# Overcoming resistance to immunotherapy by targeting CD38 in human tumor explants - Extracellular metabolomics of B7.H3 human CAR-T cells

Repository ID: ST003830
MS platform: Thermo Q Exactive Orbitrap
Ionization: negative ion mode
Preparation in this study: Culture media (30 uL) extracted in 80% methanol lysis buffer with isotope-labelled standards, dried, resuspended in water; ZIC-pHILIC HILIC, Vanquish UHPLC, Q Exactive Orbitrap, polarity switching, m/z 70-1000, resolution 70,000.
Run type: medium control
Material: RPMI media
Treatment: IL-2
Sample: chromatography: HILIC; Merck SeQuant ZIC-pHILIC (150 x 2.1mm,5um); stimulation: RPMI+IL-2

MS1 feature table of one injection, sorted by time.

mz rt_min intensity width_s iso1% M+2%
137.940 0.09 1.0e6 7 - -
166.054 0.25 1.6e6 14 - -
137.940 0.25 1.2e6 11 - -
100.985 0.25 1.0e6 7 - -
166.054 0.43 1.6e6 6 - -
232.924 0.45 3.9e5 5 - -
132.056 0.45 2.8e5 5 - -
76.970 0.47 1.3e6 30 - -
192.911 0.47 2.6e5 96 - -
137.940 0.49 1.2e6 13 - -
131.036 0.51 2.0e5 7 - -
166.054 0.57 1.6e6 13 - -
137.940 0.57 1.2e6 5 - -
98.025 0.63 5.6e5 25 - -
76.970 0.71 1.2e6 6 - -
272.883 0.71 1.2e6 93 - -
195.905 0.71 8.0e5 96 - -
137.940 0.77 1.2e6 17 - -
128.035 0.77 5.8e5 25 - -
273.882 0.87 2.8e5 93 - -
128.035 0.91 6.1e5 32 - -
166.054 0.99 1.7e6 22 - -
98.025 1.11 5.6e5 28 - -
137.940 1.13 1.3e6 20 - -
166.054 1.15 1.6e6 8 - -
132.056 1.15 2.9e5 5 - -
145.052 1.15 2.3e5 5 - -
131.036 1.15 2.1e5 36 - -
171.067 1.15 2.1e5 5 - -
166.054 1.21 1.6e6 7 - -
132.056 1.23 2.6e5 10 - -
137.940 1.29 1.3e6 27 - -
166.054 1.37 1.6e6 6 - -
184.938 1.41 2.4e5 93 - -
131.036 1.45 2.0e5 7 - -
128.035 1.47 4.9e5 6 - -
76.970 1.57 1.5e6 52 - -
287.142 1.59 1.5e6 9 37 -
280.134 1.59 1.1e6 14 - -
697.293 1.59 3.7e5 12 55 -
